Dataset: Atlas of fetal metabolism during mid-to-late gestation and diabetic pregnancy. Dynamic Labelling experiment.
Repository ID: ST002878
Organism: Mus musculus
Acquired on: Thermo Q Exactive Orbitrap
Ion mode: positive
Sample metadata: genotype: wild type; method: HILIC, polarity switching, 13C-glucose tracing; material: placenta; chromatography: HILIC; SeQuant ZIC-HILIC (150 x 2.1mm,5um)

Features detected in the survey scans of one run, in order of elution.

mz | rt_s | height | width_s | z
846.2260 | 635 | 1.3e4 | 13 | -
135.0763 | 635 | 1.2e4 | 20 | -
112.0759 | 635 | 1.1e4 | 109 | -
147.0802 | 635 | 1.1e4 | 205 | -
691.0596 | 635 | 9.7e3 | 16 | -
210.1126 | 635 | 9.5e3 | 27 | -
146.1173 | 635 | 8.4e3 | 47 | -
170.1287 | 635 | 8.1e3 | 84 | -
382.1997 | 635 | 8.0e3 | 23 | -
536.1636 | 635 | 7.2e3 | 173 | -
169.1220 | 635 | 7.1e3 | 104 | -
420.3178 | 635 | 6.6e3 | 687 | -
370.2325 | 635 | 6.3e3 | 127 | -
96.0447 | 635 | 6.3e3 | 77 | -
210.1853 | 635 | 5.7e3 | 101 | -
94.0655 | 635 | 5.6e3 | 481 | -
141.0656 | 635 | 5.5e3 | 111 | -
149.0596 | 635 | 5.3e3 | 37 | -
556.1367 | 638 | 8.0e4 | 13 | -
95.0859 | 638 | 5.5e4 | 322 | -
679.1033 | 638 | 4.9e4 | 13 | -
249.0712 | 638 | 3.8e4 | 13 | -
175.1439 | 638 | 3.7e4 | 16 | -
388.1887 | 638 | 2.8e4 | 23 | -
445.1640 | 638 | 2.3e4 | 20 | -
190.1567 | 638 | 1.7e4 | 13 | -
144.1381 | 638 | 1.1e4 | 20 | -
173.0919 | 638 | 6.9e3 | 104 | -
216.0659 | 638 | 6.6e3 | 140 | -
193.1583 | 638 | 6.2e3 | 240 | -
153.1272 | 638 | 5.9e3 | 128 | -
181.1220 | 638 | 5.7e3 | 77 | -
124.0870 | 638 | 5.2e3 | 97 | -
88.0761 | 641 | 1.1e5 | 50 | -
144.9928 | 641 | 1.0e4 | 108 | -
164.9298 | 645 | 3.8e4 | 73 | -
338.0296 | 645 | 2.1e4 | 17 | -
466.0123 | 645 | 2.0e4 | 46 | -
388.1084 | 645 | 1.0e4 | 20 | -
124.9375 | 645 | 8.7e3 | 64 | -
119.0855 | 645 | 7.7e3 | 43 | -
302.9163 | 645 | 6.9e3 | 57 | -
155.1176 | 645 | 4.0e3 | 70 | -
214.6465 | 648 | 2.9e4 | 20 | 2
151.6253 | 648 | 1.2e4 | 17 | -
173.1283 | 648 | 1.1e4 | 23 | -
402.2257 | 648 | 1.1e4 | 17 | -
174.1123 | 648 | 6.5e3 | 80 | -
207.1338 | 651 | 1.1e5 | 17 | 1
258.9795 | 651 | 2.5e4 | 13 | -
369.2485 | 651 | 2.0e4 | 20 | -
185.1283 | 651 | 2.0e4 | 20 | -
230.9899 | 651 | 1.7e4 | 13 | -
252.9714 | 651 | 1.3e4 | 13 | -
189.1233 | 651 | 8.2e3 | 30 | -
97.0764 | 651 | 7.3e3 | 20 | -
483.9903 | 655 | 3.6e4 | 16 | -
404.1738 | 655 | 3.3e4 | 24 | 1
70.0657 | 655 | 2.0e4 | 20 | -
344.1839 | 655 | 1.9e4 | 20 | -
505.9726 | 655 | 1.5e4 | 13 | -
155.0786 | 655 | 9.8e3 | 16 | -
84.0449 | 655 | 8.0e3 | 376 | -
177.0607 | 655 | 8.0e3 | 20 | -
289.9796 | 655 | 7.8e3 | 14 | -
194.0776 | 655 | 6.6e3 | 23 | -
235.1692 | 655 | 4.3e3 | 27 | -
151.0863 | 655 | 3.8e3 | 30 | -
628.0645 | 658 | 6.5e4 | 13 | -
357.2485 | 658 | 5.4e4 | 20 | 1
775.2098 | 658 | 5.1e4 | 13 | 1
179.1282 | 658 | 4.7e4 | 20 | 2
650.0463 | 658 | 2.9e4 | 13 | -
797.1909 | 658 | 1.8e4 | 16 | -
122.0812 | 658 | 1.7e4 | 465 | -
368.0398 | 658 | 1.6e4 | 13 | -
163.1074 | 658 | 1.4e4 | 20 | -
152.0563 | 658 | 1.3e4 | 13 | -
145.0970 | 658 | 7.2e3 | 86 | -
219.1335 | 658 | 6.0e3 | 17 | -
265.1751 | 661 | 9.0e3 | 17 | -
247.1644 | 661 | 8.0e3 | 13 | -
266.9659 | 661 | 5.1e3 | 40 | -
89.0714 | 661 | 4.9e3 | 33 | -
244.1326 | 661 | 3.8e3 | 44 | -
341.0022 | 665 | 1.7e4 | 20 | -
384.9660 | 665 | 1.2e4 | 20 | -
326.0019 | 665 | 7.5e3 | 14 | -
140.9589 | 665 | 5.8e3 | 67 | -
97.0400 | 665 | 3.9e3 | 24 | -
322.9918 | 668 | 4.2e4 | 20 | -
362.9841 | 668 | 2.5e4 | 20 | -
383.2014 | 668 | 7.8e3 | 14 | -
156.1382 | 668 | 4.8e3 | 30 | -
144.1017 | 671 | 8.9e4 | 23 | 1
244.9321 | 671 | 1.3e4 | 67 | -
87.0558 | 671 | 4.0e3 | 34 | -
372.2152 | 675 | 8.3e4 | 17 | 1
183.1100 | 675 | 4.3e4 | 13 | -
84.0813 | 675 | 4.3e4 | 20 | -
98.0968 | 675 | 3.7e4 | 20 | -
116.1071 | 675 | 3.1e4 | 17 | -
328.0741 | 675 | 2.4e4 | 13 | -
162.1255 | 675 | 2.4e4 | 17 | -
72.0812 | 675 | 2.3e4 | 66 | -
205.0921 | 675 | 2.2e4 | 13 | -
143.1178 | 675 | 1.9e4 | 20 | -
391.9596 | 675 | 9.2e3 | 70 | -
88.0761 | 678 | 1.0e5 | 40 | -
252.0245 | 678 | 5.8e3 | 50 | -
402.8750 | 678 | 5.3e3 | 60 | -
103.0868 | 678 | 3.5e3 | 17 | -
203.1502 | 681 | 8.0e3 | 13 | -
126.0219 | 681 | 6.8e3 | 20 | -
266.9138 | 681 | 5.4e3 | 57 | -
303.9025 | 681 | 5.0e3 | 44 | -
125.0597 | 681 | 4.6e3 | 30 | -
226.9039 | 681 | 4.4e3 | 20 | -
332.1845 | 681 | 3.7e3 | 34 | -
81.0175 | 685 | 6.0e4 | 364 | -
255.0969 | 685 | 2.1e4 | 20 | -
218.1493 | 685 | 1.1e4 | 27 | -
138.0673 | 685 | 7.5e3 | 47 | -
246.9212 | 685 | 7.2e3 | 64 | -
617.1047 | 685 | 6.7e3 | 13 | -
280.9344 | 685 | 5.9e3 | 67 | -
124.0586 | 685 | 5.1e3 | 37 | -
142.9479 | 688 | 4.4e4 | 76 | -
144.9273 | 688 | 4.1e4 | 70 | -
240.1533 | 688 | 3.9e4 | 20 | -
221.1586 | 688 | 3.0e4 | 17 | -
252.1573 | 688 | 2.9e4 | 20 | -
133.1245 | 688 | 2.9e4 | 20 | -
355.1327 | 688 | 2.8e4 | 20 | -
236.1590 | 688 | 2.5e4 | 17 | 1
216.1224 | 688 | 2.5e4 | 20 | -
251.1459 | 688 | 2.5e4 | 20 | -
116.0982 | 688 | 2.2e4 | 20 | -
251.1487 | 688 | 1.7e4 | 17 | -
468.2669 | 688 | 1.3e4 | 17 | -
238.1657 | 688 | 1.3e4 | 17 | -
186.9117 | 688 | 1.2e4 | 67 | -
242.9068 | 688 | 9.6e3 | 67 | -
237.1426 | 688 | 9.1e3 | 13 | -
296.9252 | 688 | 7.6e3 | 50 | -
277.1558 | 688 | 7.6e3 | 17 | -
239.1484 | 688 | 7.3e3 | 56 | -
151.0500 | 688 | 7.1e3 | 263 | -
335.1567 | 688 | 7.1e3 | 34 | -
167.1176 | 688 | 6.9e3 | 20 | -
263.0819 | 688 | 6.9e3 | 165 | -
319.1603 | 688 | 6.4e3 | 20 | -
136.0756 | 688 | 6.2e3 | 359 | -
380.8934 | 688 | 5.9e3 | 57 | -
274.9932 | 688 | 5.7e3 | 40 | -
286.2734 | 688 | 5.6e3 | 63 | -
278.2014 | 688 | 5.5e3 | 57 | -
215.1637 | 688 | 5.2e3 | 47 | -
102.1280 | 688 | 5.0e3 | 50 | -
300.8840 | 688 | 4.6e3 | 27 | -
395.9186 | 688 | 4.4e3 | 47 | -
256.1763 | 691 | 1.1e5 | 20 | -
198.1123 | 691 | 8.2e4 | 20 | 1
131.1178 | 691 | 7.2e4 | 20 | 1
523.9967 | 691 | 5.6e4 | 17 | -
273.1414 | 691 | 3.5e4 | 17 | -
462.2466 | 691 | 3.4e4 | 23 | 1
212.0329 | 691 | 2.5e4 | 73 | -
545.9785 | 691 | 2.3e4 | 17 | -
204.1331 | 691 | 1.8e4 | 36 | -
308.0903 | 691 | 1.2e4 | 20 | -
329.1366 | 691 | 1.2e4 | 20 | -
567.9607 | 691 | 1.1e4 | 13 | -
361.1525 | 691 | 1.1e4 | 13 | -
234.9170 | 691 | 1.1e4 | 44 | -
278.9022 | 691 | 1.0e4 | 54 | -
354.1364 | 691 | 9.6e3 | 17 | -
258.1766 | 691 | 8.6e3 | 20 | -
322.9093 | 691 | 8.4e3 | 67 | -
433.1100 | 691 | 5.9e3 | 17 | -
122.0601 | 691 | 5.9e3 | 124 | -
150.0912 | 691 | 5.6e3 | 20 | -
273.9592 | 691 | 5.3e3 | 23 | -
88.0397 | 691 | 5.0e3 | 27 | -
280.9826 | 691 | 4.5e3 | 30 | -
144.1382 | 691 | 4.0e3 | 36 | -
212.0809 | 695 | 1.7e4 | 40 | -
396.9151 | 695 | 1.6e4 | 70 | -
304.8987 | 695 | 1.6e4 | 70 | -
300.9275 | 695 | 8.1e3 | 50 | -
375.9362 | 695 | 7.7e3 | 57 | -
168.9459 | 695 | 7.6e3 | 64 | -
218.9359 | 695 | 7.5e3 | 27 | -
452.8790 | 695 | 6.4e3 | 47 | -
296.0508 | 695 | 5.7e3 | 60 | -
168.1017 | 695 | 4.8e3 | 37 | -
404.8572 | 695 | 4.4e3 | 23 | -
120.0809 | 695 | 3.7e3 | 34 | -
209.0684 | 698 | 1.6e4 | 50 | -
352.9205 | 698 | 1.1e4 | 44 | -
318.9379 | 698 | 8.3e3 | 64 | -
202.0682 | 698 | 6.8e3 | 64 | -
378.8998 | 698 | 6.4e3 | 37 | -
313.9825 | 698 | 5.4e3 | 57 | -
421.1721 | 698 | 5.1e3 | 67 | -
156.9905 | 698 | 4.6e3 | 37 | -
193.0944 | 702 | 6.2e4 | 76 | 1
413.2118 | 702 | 1.7e4 | 20 | -
351.9363 | 702 | 8.9e3 | 63 | -
250.0376 | 702 | 8.6e3 | 17 | -
476.2897 | 702 | 6.9e3 | 13 | -
297.9595 | 702 | 6.6e3 | 50 | -
197.1280 | 702 | 6.2e3 | 43 | -
163.0750 | 702 | 4.6e3 | 67 | -
260.1713 | 705 | 1.3e4 | 16 | -
470.2693 | 705 | 1.1e4 | 16 | -
918.2222 | 705 | 7.6e3 | 13 | -
347.1416 | 708 | 4.5e4 | 16 | -
72.0814 | 708 | 4.4e4 | 23 | -
147.1053 | 708 | 4.1e4 | 20 | -
459.6161 | 708 | 2.9e4 | 13 | 2
326.2373 | 708 | 1.8e4 | 26 | -
247.1779 | 708 | 8.6e3 | 16 | -
320.2172 | 711 | 5.7e4 | 30 | 1
231.0687 | 711 | 3.9e4 | 33 | -
487.2123 | 711 | 3.3e4 | 19 | -
499.0788 | 711 | 3.1e4 | 13 | -
311.0345 | 711 | 1.8e4 | 23 | -
147.1039 | 711 | 1.4e4 | 23 | -
297.0402 | 711 | 9.8e3 | 33 | -
481.0147 | 711 | 9.2e3 | 26 | -
247.0426 | 711 | 7.7e3 | 23 | -
135.0803 | 711 | 5.5e3 | 49 | -
206.0891 | 711 | 5.1e3 | 76 | -
584.1140 | 711 | 5.0e3 | 16 | -
277.1790 | 711 | 4.5e3 | 36 | -
359.1632 | 715 | 9.9e4 | 16 | 1
148.1097 | 715 | 9.0e4 | 16 | -
185.0685 | 715 | 5.4e4 | 16 | -
423.1815 | 715 | 5.3e4 | 20 | 1
293.2175 | 715 | 5.2e4 | 16 | -
207.0503 | 715 | 5.1e4 | 20 | -
101.1076 | 715 | 4.6e4 | 20 | -
527.2503 | 715 | 3.8e4 | 13 | -
402.1634 | 715 | 3.5e4 | 20 | -
315.1996 | 715 | 2.6e4 | 16 | -
413.1632 | 715 | 2.2e4 | 16 | -
575.2639 | 715 | 1.9e4 | 20 | -
273.0679 | 715 | 1.7e4 | 20 | -
435.1450 | 715 | 1.5e4 | 13 | -
285.0687 | 715 | 1.3e4 | 20 | -
111.0919 | 715 | 1.3e4 | 23 | -
509.1937 | 715 | 1.3e4 | 16 | -
225.0898 | 715 | 1.2e4 | 23 | -
173.1089 | 715 | 1.1e4 | 16 | -
399.1556 | 715 | 1.1e4 | 16 | -
152.0681 | 715 | 1.1e4 | 26 | -
416.0270 | 715 | 9.1e3 | 26 | -
369.0549 | 715 | 8.9e3 | 16 | -
212.0617 | 715 | 8.8e3 | 20 | -
207.0919 | 715 | 8.6e3 | 17 | -
156.1099 | 715 | 8.3e3 | 141 | -
119.0856 | 715 | 8.3e3 | 69 | -
351.0448 | 715 | 8.1e3 | 16 | -
271.1427 | 715 | 8.1e3 | 23 | -
553.1143 | 715 | 7.9e3 | 13 | -
469.0141 | 715 | 7.3e3 | 16 | -
240.1703 | 715 | 6.2e3 | 23 | -
354.2093 | 715 | 5.7e3 | 231 | -
88.0749 | 715 | 5.3e3 | 55 | -
149.0595 | 715 | 5.1e3 | 255 | -
183.1377 | 715 | 4.4e3 | 19 | -
212.1053 | 718 | 6.7e4 | 73 | -
112.0759 | 718 | 4.8e4 | 20 | -
130.0810 | 718 | 4.6e4 | 16 | -
174.1235 | 718 | 4.3e4 | 17 | -
212.0811 | 718 | 3.3e4 | 36 | -
131.0833 | 718 | 2.1e4 | 19 | -
130.0798 | 718 | 1.7e4 | 20 | -
289.0529 | 718 | 1.6e4 | 19 | -
170.0919 | 718 | 9.8e3 | 23 | -
117.0700 | 718 | 8.3e3 | 278 | -
85.0652 | 718 | 8.2e3 | 13 | -
479.1220 | 718 | 8.1e3 | 13 | -
228.2316 | 718 | 7.8e3 | 189 | -
714.8088 | 718 | 7.1e3 | 29 | -
347.0735 | 718 | 7.1e3 | 13 | -
462.1447 | 718 | 6.7e3 | 33 | -
267.0580 | 718 | 6.3e3 | 20 | -
200.1279 | 718 | 5.2e3 | 46 | -
370.1849 | 718 | 4.6e3 | 33 | -
153.0655 | 718 | 4.6e3 | 26 | -
244.1327 | 718 | 4.0e3 | 23 | -
363.0457 | 721 | 3.0e4 | 26 | -
385.0275 | 721 | 1.8e4 | 26 | -
354.0348 | 721 | 9.4e3 | 138 | -
81.0452 | 721 | 5.4e3 | 208 | -
103.9558 | 721 | 5.0e3 | 65 | -
113.1092 | 725 | 9.9e3 | 59 | -
203.1835 | 725 | 5.1e3 | 73 | -
87.0557 | 725 | 5.1e3 | 166 | -
72.0814 | 728 | 5.0e4 | 23 | -
737.3155 | 728 | 9.1e3 | 13 | -
309.1649 | 728 | 5.4e3 | 13 | -
89.0714 | 731 | 5.0e3 | 209 | -
140.1068 | 731 | 5.0e3 | 192 | -
176.9613 | 731 | 4.6e3 | 102 | -
92.0710 | 731 | 4.3e3 | 16 | -
81.0259 | 731 | 3.6e3 | 29 | -
130.0973 | 734 | 7.4e4 | 10 | 1
238.1792 | 734 | 5.4e3 | 29 | -
140.0705 | 734 | 5.2e3 | 202 | -
262.1430 | 734 | 4.6e3 | 192 | -
124.0870 | 734 | 4.6e3 | 192 | -
175.1101 | 737 | 1.1e5 | 13 | -
175.1077 | 737 | 3.7e4 | 19 | -
175.1312 | 737 | 1.9e4 | 19 | -
175.1036 | 737 | 1.6e4 | 13 | -
112.1084 | 737 | 1.4e4 | 138 | -
308.2170 | 737 | 1.0e4 | 55 | -
124.9375 | 737 | 5.4e3 | 159 | -
235.1690 | 737 | 5.1e3 | 202 | -
219.0823 | 740 | 6.9e4 | 16 | -
157.1083 | 740 | 5.3e4 | 22 | -
179.0898 | 740 | 4.1e4 | 13 | -
70.0651 | 740 | 2.3e4 | 22 | -
253.0958 | 740 | 2.2e4 | 22 | -
114.1027 | 740 | 2.0e4 | 22 | -
213.0744 | 740 | 1.5e4 | 16 | -
219.1086 | 740 | 1.4e4 | 16 | -
235.0564 | 740 | 1.2e4 | 13 | -
180.0738 | 740 | 9.5e3 | 13 | -
131.1290 | 740 | 8.5e3 | 19 | -
391.0515 | 740 | 8.0e3 | 13 | -
166.1072 | 740 | 7.6e3 | 270 | -
144.6050 | 740 | 6.5e3 | 13 | -
370.2325 | 740 | 6.3e3 | 108 | -
135.0763 | 740 | 5.9e3 | 452 | -
159.0762 | 740 | 5.6e3 | 119 | -
87.0788 | 740 | 5.2e3 | 13 | -
209.0596 | 740 | 5.2e3 | 75 | -
227.1388 | 740 | 4.8e3 | 42 | -
133.1011 | 740 | 4.5e3 | 92 | -
175.1250 | 744 | 7.4e4 | 22 | -
70.0648 | 744 | 2.3e4 | 19 | -
155.0701 | 744 | 8.4e3 | 108 | -
400.8855 | 744 | 8.3e3 | 216 | -
150.1123 | 744 | 8.1e3 | 349 | -
180.9037 | 744 | 7.5e3 | 58 | -
454.8683 | 744 | 7.0e3 | 110 | -
89.0795 | 744 | 6.5e3 | 775 | -
242.1576 | 744 | 5.6e3 | 208 | -
229.1989 | 744 | 5.5e3 | 133 | -
200.1642 | 744 | 5.4e3 | 192 | -
168.1382 | 744 | 5.4e3 | 118 | -
156.1383 | 744 | 5.2e3 | 19 | -
195.1378 | 744 | 5.0e3 | 45 | -
277.1791 | 744 | 4.5e3 | 230 | -
380.8935 | 744 | 4.4e3 | 59 | -
186.1853 | 744 | 4.3e3 | 72 | -
220.1816 | 744 | 4.1e3 | 45 | -
152.1068 | 744 | 4.1e3 | 159 | -
396.9152 | 747 | 1.8e4 | 139 | -
161.0959 | 747 | 1.7e4 | 481 | -
163.0751 | 747 | 5.7e3 | 153 | -
141.0657 | 747 | 5.6e3 | 95 | -
155.1178 | 747 | 5.2e3 | 22 | -
113.1092 | 750 | 8.1e3 | 26 | -
157.0858 | 750 | 5.6e3 | 195 | -
303.9024 | 750 | 4.8e3 | 137 | -
185.1172 | 750 | 4.6e3 | 78 | -
137.1323 | 750 | 4.3e3 | 163 | -
402.8749 | 750 | 4.0e3 | 29 | -
302.9162 | 750 | 3.8e3 | 78 | -
508.0010 | 750 | 3.6e3 | 49 | -
119.0855 | 753 | 7.5e3 | 16 | -
395.9185 | 753 | 4.7e3 | 136 | -
194.1367 | 753 | 4.0e3 | 13 | -
113.1187 | 753 | 3.9e3 | 46 | -
322.0760 | 757 | 1.1e5 | 13 | 1
144.1129 | 757 | 4.2e4 | 10 | -
304.0655 | 757 | 2.7e4 | 13 | -
366.0397 | 757 | 2.6e4 | 13 | -
360.0317 | 757 | 1.7e4 | 13 | -
240.1702 | 757 | 5.3e3 | 127 | -
197.1534 | 757 | 4.8e3 | 221 | -
131.0814 | 757 | 4.4e3 | 124 | -
206.0891 | 757 | 4.2e3 | 156 | -
105.0701 | 757 | 3.2e3 | 49 | -
391.9596 | 760 | 1.1e4 | 130 | -
190.1315 | 763 | 4.2e4 | 20 | -
211.1164 | 763 | 2.1e4 | 20 | -
172.1079 | 763 | 2.0e4 | 20 | -
400.2219 | 763 | 2.0e4 | 20 | -
126.1025 | 763 | 1.1e4 | 26 | -
105.0742 | 763 | 7.3e3 | 153 | -
277.9568 | 763 | 4.0e3 | 101 | -
88.0398 | 766 | 4.3e3 | 150 | -
261.1589 | 766 | 3.5e3 | 20 | -
199.0960 | 770 | 4.1e3 | 111 | -
